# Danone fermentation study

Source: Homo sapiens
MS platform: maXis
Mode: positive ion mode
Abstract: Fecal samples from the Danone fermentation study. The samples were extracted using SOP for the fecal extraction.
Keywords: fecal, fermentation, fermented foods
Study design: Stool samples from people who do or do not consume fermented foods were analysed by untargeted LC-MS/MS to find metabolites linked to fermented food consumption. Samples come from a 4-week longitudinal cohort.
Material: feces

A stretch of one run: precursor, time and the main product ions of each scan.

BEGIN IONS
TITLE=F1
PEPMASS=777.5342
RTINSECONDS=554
158.9645 28
164.9258 20
175.0923 15
177.1168 19
200.9515 24
216.9266 38
226.9493 59
233.1731 15
284.2477 18
284.9611 15
313.1928 15
423.9995 15
437.1869 14
442.9832 16
446.7191 16
472.8957 23
498.3326 23
540.8946 20
628.7509 16
640.3920 26
675.4408 16
711.9544 15
741.4908 15
743.7242 16
753.8400 15
757.0200 29
766.0478 14
773.5362 15
775.0573 49
775.1451 17
775.5556 102
775.9357 24
775.9919 16
777.5352 999
END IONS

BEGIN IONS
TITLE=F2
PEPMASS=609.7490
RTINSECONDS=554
81.0309 78
87.0446 25
107.9655 33
117.0922 39
147.1106 25
184.8876 47
186.1183 47
200.9543 98
226.9493 50
245.1668 24
337.1043 60
351.2311 33
386.9050 26
388.2358 32
389.2552 34
440.9520 24
474.9220 24
503.3166 43
555.3906 31
583.3957 28
590.0607 40
590.3939 35
599.6846 24
601.6641 30
607.3773 28
607.4914 33
608.0932 49
609.7512 999
END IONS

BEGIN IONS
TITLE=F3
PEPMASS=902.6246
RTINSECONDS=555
117.0881 20
164.9248 20
202.9962 25
216.9251 35
226.9500 284
243.9384 26
252.8775 38
362.9352 53
429.2878 22
430.8531 26
430.9149 66
498.8985 32
505.3341 23
566.8867 21
569.8450 20
587.5524 62
727.9439 26
737.4850 27
795.5660 22
830.6865 32
873.5989 51
874.1301 23
874.5955 29
879.1213 28
880.2761 34
880.6058 58
880.9414 45
881.2802 29
898.6354 23
899.5762 32
899.6244 32
900.1373 56
900.2750 33
900.6485 92
900.7545 21
902.6241 999
END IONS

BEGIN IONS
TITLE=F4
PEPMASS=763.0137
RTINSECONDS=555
99.0830 36
158.9642 77
175.1136 34
216.9208 42
218.9225 36
226.9581 59
302.2171 65
352.8059 53
362.9195 38
371.9142 32
420.7933 41
430.9094 33
488.8557 37
497.3325 59
556.7578 34
631.4026 44
683.5759 33
727.5067 34
737.4970 59
739.5027 130
740.0073 66
755.1434 43
760.0408 66
760.5376 73
761.0289 70
763.0157 999
END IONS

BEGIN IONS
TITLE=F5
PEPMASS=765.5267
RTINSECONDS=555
81.0319 45
101.0735 69
158.9670 70
175.1340 30
182.8991 26
226.9545 187
239.1591 30
253.1402 30
325.2214 33
346.7931 26
362.9244 31
380.2395 26
404.9975 34
412.7898 29
430.9124 68
622.4182 25
719.4880 39
737.4885 34
739.4958 36
740.0083 58
740.5184 38
759.3647 33
759.6124 29
762.3737 29
762.5129 999
762.7980 26
762.8699 44
763.0153 629
763.2214 48
763.5206 632
763.6844 50
763.8459 247
764.0208 159
765.5334 124
END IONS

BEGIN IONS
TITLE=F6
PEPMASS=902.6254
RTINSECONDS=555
101.0971 10
158.9646 26
175.1391 14
215.1525 11
226.9503 97
338.1074 11
360.2506 16
362.9289 24
373.2310 13
430.9105 25
498.9076 15
566.8989 10
587.5507 15
589.5507 12
663.7581 10
762.5334 12
815.0452 11
815.5621 11
838.0039 11
872.5916 31
873.6097 25
874.6178 13
880.6198 15
888.6417 13
898.9811 16
899.1375 15
899.2903 32
899.6139 47
899.9557 18
900.1537 68
900.2917 15
900.6392 60
900.8677 10
900.9683 17
901.0695 14
902.6249 999
END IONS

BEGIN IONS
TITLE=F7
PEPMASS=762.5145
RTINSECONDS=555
99.0758 34
101.0735 27
157.1213 43
216.9203 32
218.9183 41
226.9499 125
284.8143 31
305.8901 28
313.2002 34
351.2258 37
352.7928 31
362.9211 35
409.2746 28
439.9980 34
487.3205 29
554.3696 35
555.8363 27
563.3662 27
584.3949 27
710.9910 33
727.9674 32
739.5109 46
740.0179 57
758.5201 43
759.0337 37
759.7673 27
760.0389 57
760.3149 29
760.5411 118
762.5142 999
END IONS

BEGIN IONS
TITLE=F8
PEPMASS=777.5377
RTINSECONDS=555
99.0759 19
101.0936 16
157.1215 29
158.9632 32
200.9521 23
226.9509 56
235.1575 31
238.9454 15
320.8665 23
329.2090 18
399.9140 15
436.9198 16
446.7194 22
472.1968 16
477.3309 15
594.9449 16
670.4560 15
691.5839 15
705.2923 28
706.4695 14
720.9348 16
733.9801 19
755.8369 19
757.0161 30
759.8309 16
765.7473 18
773.5101 23
773.8386 16
774.2004 46
775.0681 53
775.5640 29
777.5364 999
END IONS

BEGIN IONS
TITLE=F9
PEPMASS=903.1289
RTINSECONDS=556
117.0909 23
186.1164 9
200.9537 15
218.9223 12
226.9480 45
273.1875 14
302.2156 9
329.1923 10
354.9271 9
362.9220 21
430.9127 54
498.9037 9
566.8857 27
587.5420 10
588.5531 13
737.5032 9
872.5734 21
873.0719 9
873.5733 13
873.6099 10
880.6135 24
880.9476 16
891.5602 9
894.7247 11
899.6324 35
899.9310 21
900.1513 56
900.3051 11
900.6422 60
900.9058 11
901.1436 29
901.3430 15
901.4121 9
901.5115 9
901.6190 164
903.1294 999
END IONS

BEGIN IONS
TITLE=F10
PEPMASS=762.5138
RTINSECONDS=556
81.0311 30
101.0716 33
157.1234 33
162.9977 34
175.1323 36
206.1496 30
216.9229 50
226.9547 90
267.1819 60
331.2625 30
353.9359 25
362.9353 28
383.2715 25
544.3668 25
556.7706 32
610.8873 30
728.5132 27
739.5043 60
740.5192 50
741.7260 25
758.9904 32
759.0484 28
759.5226 27
760.0241 92
760.5167 91
762.5137 999
END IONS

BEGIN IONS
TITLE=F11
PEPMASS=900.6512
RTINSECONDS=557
117.0950 134
226.9500 999
250.8829 109
313.1956 118
354.9074 118
362.9112 137
362.9341 157
389.2313 115
430.9150 224
503.3202 104
588.5482 123
621.4229 193
737.5182 131
738.5069 123
795.5551 160
804.9622 115
814.5501 109
815.0605 109
815.5593 123
841.5776 131
853.5784 140
879.0889 115
880.3400 106
880.6033 230
880.9636 137
891.6484 182
897.3137 104
898.0513 106
898.5731 123
898.6201 176
899.1295 140
END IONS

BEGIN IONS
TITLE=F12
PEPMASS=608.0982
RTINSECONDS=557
81.0317 540
90.9780 999
99.0816 567
117.0874 567
184.1135 500
256.1680 472
265.9540 567
265.9774 526
273.1910 526
286.8540 594
343.2267 472
404.9198 500
458.3200 580
542.6165 594
563.3790 864
564.7936 486
604.9560 675
605.4157 742
END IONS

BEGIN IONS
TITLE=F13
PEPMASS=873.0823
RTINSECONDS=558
87.0428 30
157.1191 10
158.9631 29
203.1300 11
226.9496 45
227.9625 10
294.9356 11
362.9322 35
380.2670 12
430.9102 24
472.8982 9
498.9026 20
566.8842 10
670.4667 11
710.6678 15
714.0035 9
785.5166 10
820.5588 16
821.0545 11
826.5720 13
843.5641 23
844.0497 10
844.5396 13
849.4284 13
849.5769 60
850.0742 67
850.5706 26
851.0715 17
865.3188 10
868.6219 10
869.1841 9
870.1051 86
870.5992 67
871.1088 56
873.0808 999
END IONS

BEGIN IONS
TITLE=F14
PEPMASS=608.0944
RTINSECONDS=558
117.0911 999
155.0674 331
186.1258 403
200.9494 500
226.9525 379
229.1524 349
244.1682 301
247.8267 373
255.1562 247
273.1851 409
337.1063 253
404.9183 259
505.3285 355
604.4010 331
605.4000 488
END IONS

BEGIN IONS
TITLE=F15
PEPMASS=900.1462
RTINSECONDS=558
158.9621 196
213.1116 174
218.9228 114
226.9528 666
252.8771 278
320.8703 156
352.7975 193
362.9204 119
505.3340 148
562.3674 151
679.4741 185
737.4861 119
796.5641 143
814.5070 122
815.0439 214
841.5785 285
872.5760 256
880.6248 140
894.0847 137
895.7139 122
896.7730 122
900.1533 999
END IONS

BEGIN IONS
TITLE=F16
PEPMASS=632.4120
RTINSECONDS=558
76.0795 52
81.0298 50
90.9776 231
158.9646 427
191.0310 48
202.0850 44
226.8280 44
226.9521 999
227.0457 50
227.9578 62
263.1307 52
281.1670 46
294.9357 71
326.8771 73
329.9080 44
337.1006 60
352.7996 71
360.9024 44
362.9239 339
392.9233 67
430.9109 185
445.2372 75
445.2815 52
446.2286 60
462.9858 46
488.8004 52
525.2805 46
554.3774 50
593.3787 52
609.0716 102
609.4174 595
609.7527 391
610.0892 371
610.3953 71
610.7580 83
629.5793 81
END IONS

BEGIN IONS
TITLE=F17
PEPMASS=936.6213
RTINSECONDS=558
158.9653 76
226.9516 462
249.0446 60
286.8014 47
294.9417 93
352.8043 66
362.9313 124
370.3316 46
430.9196 162
472.9215 73
566.8875 85
634.8842 77
637.2880 64
702.8828 76
724.2845 44
733.5789 56
734.8287 66
743.0278 44
770.8746 51
824.2322 47
837.4310 50
867.8478 47
881.3496 46
895.1516 46
901.6169 63
902.6310 999
903.1314 999
903.5364 50
903.6249 518
904.1273 265
904.6176 56
904.6598 46
932.1382 47
934.1310 47
934.6898 74
936.6177 74
END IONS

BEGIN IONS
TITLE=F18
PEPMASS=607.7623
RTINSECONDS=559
81.0315 774
90.9763 644
117.0908 483
226.9500 532
273.1825 451
409.7677 370
467.8129 500
487.3235 411
552.1858 362
604.1893 467
604.3514 362
604.4148 693
604.4546 346
605.3894 999
605.4813 443
END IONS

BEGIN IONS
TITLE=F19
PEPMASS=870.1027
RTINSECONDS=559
81.0310 89
87.0430 190
90.9756 111
99.0786 82
158.9581 161
175.1311 76
184.8892 89
203.1268 160
216.9210 69
226.9516 538
229.1398 99
241.1025 76
362.9233 240
430.9056 130
451.7779 113
620.4142 72
634.8793 87
785.5300 81
786.0130 76
797.5633 77
798.5654 77
820.5609 198
821.0555 123
826.5759 89
827.1403 76
842.5850 84
849.5746 760
850.0817 999
850.5759 543
851.0935 274
866.0711 141
866.5963 158
867.5640 91
870.1061 570
END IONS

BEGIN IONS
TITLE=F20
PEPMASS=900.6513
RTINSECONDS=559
128.8757 166
158.9654 394
175.1381 180
226.9524 736
284.8119 166
352.8089 276
362.9247 190
389.2522 315
430.9101 401
505.3456 204
506.3348 249
566.8856 190
621.4205 225
738.5040 159
796.5654 162
853.5898 152
872.5845 784
873.0832 384
873.5980 166
880.6268 259
880.9549 169
892.6328 173
896.6456 208
896.8983 156
898.9218 239
899.1428 187
900.6552 999
END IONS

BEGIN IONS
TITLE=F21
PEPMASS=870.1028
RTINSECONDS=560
81.0313 67
87.0436 161
90.9765 56
158.9601 167
185.8896 62
203.1263 88
226.9551 303
362.9286 92
430.9200 121
545.3511 52
560.8578 59
566.8885 89
735.4745 54
784.7434 52
786.0392 61
821.0598 178
821.5504 111
827.0718 114
849.5754 753
850.0720 566
850.5853 310
851.0812 172
851.1542 53
857.5735 63
865.5356 87
866.5959 198
867.5634 87
867.6154 78
868.1073 59
870.1006 999
END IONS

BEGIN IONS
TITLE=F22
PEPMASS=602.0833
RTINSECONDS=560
90.9773 371
101.0970 105
117.0895 319
137.0589 108
157.0987 115
158.9659 378
184.8913 145
215.1456 302
226.9522 999
228.8167 118
233.1764 128
244.1591 108
247.8259 388
313.1960 141
337.1107 122
351.2386 125
352.8087 112
362.8847 108
362.9258 365
365.1432 145
389.2589 253
390.2534 141
430.9069 118
438.2877 253
467.3141 131
477.4135 125
504.3318 115
525.3198 108
582.3792 105
598.7344 207
599.0608 227
599.4084 667
599.4955 125
599.7357 618
600.0541 283
600.4198 158
END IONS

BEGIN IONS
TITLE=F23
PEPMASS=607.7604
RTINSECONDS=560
117.0902 550
158.9640 500
200.9470 520
215.1283 469
226.9518 520
247.8382 918
273.1796 734
305.8723 560
313.2002 703
325.8907 489
337.1037 999
389.2504 754
429.2857 479
525.1915 510
592.7129 601
605.4490 612
END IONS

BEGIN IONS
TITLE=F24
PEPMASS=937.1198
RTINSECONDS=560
158.9644 63
177.0177 31
200.9504 31
226.9522 277
252.8779 32
253.1416 30
336.9334 42
362.8822 35
362.9292 69
379.9254 39
498.9051 93
556.7654 50
558.8748 30
634.8682 33
695.7994 35
747.6960 44
872.6043 59
873.0824 37
880.2629 51
880.6129 83
880.9529 57
890.1860 31
901.6033 63
902.0965 67
902.1790 36
902.3893 31
902.6268 841
903.1252 999
903.4535 43
903.5587 34
903.6279 349
904.1259 229
904.6368 64
933.3041 32
933.6223 62
937.1246 34
END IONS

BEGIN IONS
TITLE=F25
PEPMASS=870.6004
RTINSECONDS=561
87.0446 216
145.0868 68
158.9654 199
184.8853 86
198.1252 73
200.1148 65
200.9527 108
226.9505 558
357.1825 76
362.9213 133
430.9034 70
566.8892 145
631.3990 68
634.8860 87
702.8491 67
728.7213 76
747.4854 67
792.0376 86
798.0637 68
820.5565 133
821.0938 65
821.5746 149
823.5331 111
826.5703 67
827.0742 94
827.5792 125
849.5759 999
850.0767 672
850.5762 386
851.0616 100
851.1052 94
866.5339 73
866.6002 92
867.5482 81
868.1336 105
870.6018 808
END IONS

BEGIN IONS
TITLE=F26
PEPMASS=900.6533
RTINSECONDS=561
87.0456 322
99.0787 199
117.0926 227
158.9622 199
216.9209 190
226.9516 616
271.1468 162
362.9253 239
420.8291 172
430.9039 168
498.8990 214
505.3337 236
563.3774 166
566.8893 263
621.4052 254
679.4615 233
795.5517 239
796.5515 184
853.6069 184
865.5853 205
872.5778 659
873.0782 337
873.5678 162
879.0898 162
880.2690 377
899.0164 199
899.0594 150
900.6503 999
END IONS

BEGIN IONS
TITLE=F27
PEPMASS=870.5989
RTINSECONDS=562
87.0442 432
132.9876 165
158.9630 95
203.1244 113
226.9504 719
291.2230 103
344.7733 103
362.9182 262
430.9178 113
509.8185 95
510.3251 91
531.8347 119
670.4695 121
733.6523 137
791.5074 95
797.5498 93
798.5964 105
821.0573 272
821.5452 155
826.5767 123
849.5772 928
850.0698 999
850.5720 381
851.0690 282
851.5680 155
866.0901 277
867.5402 125
867.6418 123
868.5714 155
870.6086 944
END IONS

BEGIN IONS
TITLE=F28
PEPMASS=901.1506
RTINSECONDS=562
117.0945 278
158.9630 354
213.1082 301
226.9494 727
294.9393 167
352.7953 167
389.2436 161
430.9212 344
505.3391 190
563.3777 331
566.8842 170
621.4157 413
677.4315 180
679.4554 446
680.4646 197
737.5052 236
795.5449 331
796.5439 170
853.5964 164
872.5740 999
872.7770 161
873.0773 609
873.5920 360
880.6113 190
898.9020 174
899.2711 642
899.6212 265
901.1464 357
END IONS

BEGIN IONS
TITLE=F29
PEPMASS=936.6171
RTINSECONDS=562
158.9661 133
184.8882 55
202.9022 68
226.9507 443
244.9764 39
275.6925 41
284.9100 40
296.8286 39
322.8560 41
324.8798 45
362.9299 88
430.9184 166
524.8250 62
634.8755 51
668.8890 39
730.0113 44
763.1918 40
779.5139 44
872.5709 59
873.0731 75
880.2637 50
880.3032 50
893.6088 42
901.6107 103
902.1220 55
902.6217 699
903.1275 999
903.2620 40
903.6265 398
903.8786 42
903.9576 48
904.1263 261
904.6285 71
919.2916 51
932.1631 179
932.6534 197
END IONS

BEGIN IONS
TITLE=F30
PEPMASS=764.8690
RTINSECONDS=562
90.9758 73
101.0698 81
158.9654 92
184.8860 50
226.9521 327
233.1726 47
252.8734 68
318.1709 54
325.2186 48
362.9269 82
380.2533 67
430.9090 81
432.8871 52
467.3092 47
488.3362 63
496.8342 49
661.4418 54
704.4825 47
709.4728 58
710.4857 67
727.4824 68
728.4526 81
739.5077 45
761.6647 57
762.5090 612
762.8599 64
763.0136 252
763.2903 57
764.8620 999
END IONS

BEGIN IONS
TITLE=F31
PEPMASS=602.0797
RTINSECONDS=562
81.0302 83
90.9757 217
117.0941 72
157.1015 51
158.9617 283
175.1323 145
186.1221 115
200.9514 58
206.1418 92
207.1024 51
226.9498 999
228.1373 53
247.8198 111
260.9596 57
267.1816 99
294.9367 153
325.2255 57
362.9242 270
380.2496 154
389.2421 111
408.2555 51
409.2733 82
409.7686 76
430.9211 78
438.2894 124
438.7789 71
464.8872 51
488.7628 53
496.8306 115
525.3499 92
575.9067 56
599.0554 161
599.3898 74
599.7355 381
600.0689 138
600.4069 57
END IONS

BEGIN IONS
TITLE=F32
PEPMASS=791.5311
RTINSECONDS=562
184.8873 122
203.1266 86
226.9491 507
233.0809 95
284.8973 92
311.0026 92
315.2071 86
362.9162 98
404.9793 98
420.7874 83
461.4352 95
488.7851 119
488.8752 113
575.1031 104
579.8334 80
585.7931 110
624.8405 130
711.4888 86
719.4571 119
738.8214 83
748.4805 98
756.4859 127
758.0132 80
764.4830 101
764.5537 110
764.8515 202
765.8484 89
768.5229 101
769.9967 101
770.5064 92
787.5458 160
788.0617 101
788.5279 154
788.8702 86
789.0635 136
791.5369 999
END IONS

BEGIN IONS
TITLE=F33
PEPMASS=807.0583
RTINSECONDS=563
76.0694 144
120.9851 120
150.1320 136
158.9666 221
184.8869 193
216.9221 177
226.9506 887
228.9568 197
311.9333 132
322.2170 132
337.1119 245
346.7824 144
371.2335 116
395.1699 124
430.8773 177
430.9123 144
472.8952 161
508.7103 116
515.7173 128
526.2480 112
569.9908 124
677.8438 120
727.4765 128
751.2949 124
763.5336 128
764.8418 116
765.1761 116
782.8466 124
783.1950 481
803.5684 325
803.9654 144
804.8898 172
805.2825 217
805.4717 201
805.5206 469
807.0596 999
END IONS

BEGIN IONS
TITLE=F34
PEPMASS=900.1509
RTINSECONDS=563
87.0425 377
90.9757 212
117.0896 333
158.9628 323
175.1303 256
206.9026 203
226.9487 999
313.2055 236
362.9271 386
447.2911 343
498.8962 362
566.8852 396
621.4155 710
679.4710 473
778.0169 203
795.5374 550
834.8584 265
841.5702 275
853.5693 338
866.2056 246
872.5849 299
873.0820 550
873.5845 343
880.9064 256
880.9486 251
881.6031 212
890.1990 227
896.6928 227
897.6600 304
898.2867 217
END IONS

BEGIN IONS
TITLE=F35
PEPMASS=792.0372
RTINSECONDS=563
184.8896 127
187.0099 35
197.9734 39
216.9211 93
226.9532 213
255.8988 40
284.8094 48
288.7075 54
353.8390 44
386.8603 35
388.8539 80
405.9347 41
411.9409 49
420.8852 82
430.9081 54
488.8674 88
489.8829 36
556.8510 54
624.8392 48
734.4737 38
747.4990 78
748.4934 43
756.4625 44
756.5085 44
757.0092 92
762.5139 36
768.5226 159
769.0146 73
770.0291 43
788.0397 58
788.1230 36
788.9105 66
789.0399 63
789.5571 51
790.0586 50
792.0374 999
END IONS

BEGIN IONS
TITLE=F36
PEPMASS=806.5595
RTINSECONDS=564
81.0338 36
87.0453 41
90.9793 93
158.9611 98
184.8894 59
200.9511 51
226.9476 357
230.9658 34
252.8763 41
337.1014 57
362.9295 115
370.7406 36
430.9131 46
433.8992 37
440.6518 36
498.9021 45
530.8544 66
531.8105 36
566.8860 53
603.3924 41
641.8253 47
670.4691 43
759.5258 42
770.5708 42
782.7360 41
782.8594 102
783.1783 81
792.2625 39
802.5360 53
802.8817 81
803.2129 63
803.5502 52
803.8786 55
804.0815 41
804.5772 105
806.5594 999
END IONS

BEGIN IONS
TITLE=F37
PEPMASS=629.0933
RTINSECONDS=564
87.0451 70
90.9753 70
101.0694 105
117.0908 162
120.9898 98
129.9879 79
158.9629 336
176.9719 76
218.9162 140
226.9478 894
252.8811 114
254.8738 82
262.9722 82
294.9409 162
315.2036 70
326.8823 101
394.8777 79
395.8151 95
406.0798 79
422.8515 82
490.7315 105
490.7864 76
582.9466 79
586.3943 101
589.1392 92
609.4146 612
609.7534 479
610.0769 263
611.3953 79
626.2725 76
626.3756 130
626.4219 111
626.8564 73
626.9254 79
627.1186 86
629.0999 999
END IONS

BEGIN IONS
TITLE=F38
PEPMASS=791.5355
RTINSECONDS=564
90.9780 38
139.0709 24
158.9635 55
216.9247 46
226.9501 124
292.8671 28
294.9324 25
362.9264 37
420.8831 36
430.9139 29
488.8676 29
556.7595 31
730.8361 27
739.5233 41
756.4943 78
756.9608 40
757.0035 38
757.5071 57
764.5287 41
764.8641 78
765.1907 38
765.2573 28
765.5550 26
768.5340 56
769.0416 61
770.0321 30
787.5582 58
788.0325 28
788.1855 35
788.5902 32
788.8722 51
789.0566 104
789.5234 69
789.5573 85
789.9144 24
791.5359 999
END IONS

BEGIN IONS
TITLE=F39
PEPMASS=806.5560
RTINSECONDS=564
90.9754 50
129.9967 41
157.1061 34
158.9639 193
200.1232 38
200.9479 44
226.9522 406
265.9608 33
279.1976 40
294.9435 55
301.1445 36
337.8481 44
362.9330 70
405.8331 33
430.9169 158
473.9792 46
502.9734 33
528.8630 35
585.8156 43
604.5430 40
613.4225 40
727.9348 37
737.4628 36
759.9827 33
764.5249 38
782.8327 58
783.2004 49
783.5375 36
783.8721 42
785.5079 34
786.0184 38
802.8801 41
803.6255 52
804.5890 51
804.9075 42
806.5522 999
END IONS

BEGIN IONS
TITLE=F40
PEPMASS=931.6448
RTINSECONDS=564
158.9659 177
184.8889 80
216.9150 139
218.9139 87
226.9538 858
227.9550 90
289.0781 82
320.8646 144
333.9576 78
342.8784 75
352.8024 73
387.2408 78
430.9152 184
436.9138 75
438.3073 78
512.9272 80
590.8732 106
624.8465 158
684.4463 97
736.8473 90
740.0011 75
761.5231 92
762.8369 99
843.5558 106
858.5250 75
880.6198 144
880.9525 238
901.6441 97
902.6284 573
903.1398 452
903.6245 349
907.4676 87
911.3859 90
928.5005 85
929.6564 101
931.6470 999
END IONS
